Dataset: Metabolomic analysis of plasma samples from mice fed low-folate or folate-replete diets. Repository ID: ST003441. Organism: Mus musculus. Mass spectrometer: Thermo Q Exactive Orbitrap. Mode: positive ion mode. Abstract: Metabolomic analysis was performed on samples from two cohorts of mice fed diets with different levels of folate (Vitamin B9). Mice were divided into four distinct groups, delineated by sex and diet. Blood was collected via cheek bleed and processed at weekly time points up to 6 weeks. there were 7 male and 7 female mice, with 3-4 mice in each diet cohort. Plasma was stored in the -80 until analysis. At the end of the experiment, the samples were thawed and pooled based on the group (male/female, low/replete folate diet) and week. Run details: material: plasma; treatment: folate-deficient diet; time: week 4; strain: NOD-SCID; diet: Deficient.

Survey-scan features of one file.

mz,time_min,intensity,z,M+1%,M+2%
149.023,0.14,2.0e6,-,-,-
85.076,0.18,1.5e6,-,-,-
124.087,0.28,2.6e6,-,-,-
149.023,0.36,2.0e6,-,-,-
95.060,0.42,9.2e5,-,-,-
149.023,0.54,2.0e6,-,-,-
114.091,0.54,9.3e5,-,-,-
149.023,0.73,2.0e6,-,-,-
101.060,0.77,6.9e5,-,-,-
85.076,0.83,1.1e6,-,-,-
117.091,0.83,7.7e5,-,-,-
104.071,0.83,5.7e5,-,-,-
149.023,0.85,2.0e6,-,-,-
149.023,0.97,1.9e6,-,-,-
104.071,0.99,6.0e5,-,-,-
85.076,1.07,1.3e6,-,-,-
98.071,1.07,7.0e5,-,-,-
149.023,1.13,2.0e6,-,-,-
89.060,1.13,1.1e6,-,-,-
114.091,1.13,8.9e5,-,-,-
118.086,1.17,6.9e5,-,-,-
104.071,1.17,6.0e5,-,-,-
144.982,1.19,4.1e6,1,5,-
95.060,1.19,9.6e5,-,-,-
124.087,1.21,3.8e6,-,-,-
114.091,1.23,9.3e5,-,-,-
112.087,1.23,8.6e5,-,-,-
85.076,1.25,1.3e6,-,-,-
104.071,1.41,6.5e5,-,-,-
85.076,1.49,1.4e6,-,-,-
627.533,1.51,5.1e6,1,48,14
887.562,1.51,2.1e6,1,53,20
904.589,1.53,4.4e6,1,57,19
885.365,1.53,4.3e6,1,56,20
902.393,1.53,4.0e6,1,57,16
869.370,1.53,1.4e6,1,67,25
599.503,1.53,6.9e5,1,41,-
876.557,1.53,5.9e5,1,60,-
84.284,1.55,7.6e6,-,-,-
674.286,1.55,1.1e6,1,49,-
694.519,1.55,9.4e5,2,83,-
723.541,1.55,5.9e5,2,101,-
701.509,1.55,5.7e5,2,75,-
658.291,1.55,5.3e5,-,-,-
830.568,1.57,3.3e6,1,49,-
90.066,1.57,3.0e6,-,-,-
607.457,1.57,1.7e6,2,59,-
820.583,1.57,1.1e6,-,-,-
665.498,1.57,1.1e6,2,84,-
578.436,1.57,1.1e6,2,88,-
549.416,1.57,1.0e6,2,38,-
90.064,1.57,7.2e5,-,-,-
768.551,1.57,6.8e5,1,70,-
84.620,1.57,5.6e5,-,-,-
89.953,1.57,5.5e5,-,-,-
790.573,1.57,5.2e5,-,-,-
742.573,1.57,4.9e5,-,-,-
834.599,1.59,3.4e7,1,56,20
832.584,1.59,1.3e7,1,48,-
86.951,1.59,5.0e6,-,-,-
781.555,1.59,3.2e6,-,-,-
89.729,1.59,2.2e6,-,-,-
636.478,1.59,1.6e6,2,55,-
86.950,1.59,1.3e6,-,-,-
89.616,1.59,1.3e6,-,-,-
795.607,1.59,9.9e5,-,-,-
770.566,1.59,8.7e5,1,42,-
764.520,1.59,6.4e5,1,58,-
89.728,1.59,5.8e5,-,-,-
805.620,1.59,5.7e5,-,-,-
92.508,1.59,5.6e5,-,-,-
430.380,1.59,5.5e5,1,36,-
753.561,1.59,5.2e5,-,-,-
758.567,1.61,1.9e8,1,48,-
782.567,1.61,1.0e8,1,47,-
806.568,1.61,8.9e7,1,51,-
784.582,1.61,5.4e7,1,45,-
84.284,1.61,9.4e6,-,-,-
756.552,1.61,8.1e6,1,42,-
84.396,1.61,4.5e6,-,-,-
89.618,1.61,4.4e6,-,-,-
804.552,1.61,2.8e6,1,40,-
772.583,1.61,2.8e6,-,-,-
87.063,1.61,2.3e6,-,-,-
87.175,1.61,2.1e6,-,-,-
732.553,1.61,2.1e6,-,-,-
796.583,1.61,1.7e6,1,55,-
89.842,1.61,1.2e6,-,-,-
87.287,1.61,1.0e6,-,-,-
854.567,1.61,9.9e5,1,61,-
92.844,1.61,8.9e5,-,-,-
705.580,1.61,8.3e5,-,-,-
752.558,1.61,6.1e5,-,-,-
792.587,1.63,1.2e6,1,51,-
818.604,1.63,8.5e5,1,52,-
730.535,1.63,8.4e5,1,47,-
858.595,1.63,7.0e5,1,57,-
821.587,1.63,6.2e5,1,63,-
89.953,1.63,5.7e5,-,-,-
90.177,1.65,1.7e6,-,-,-
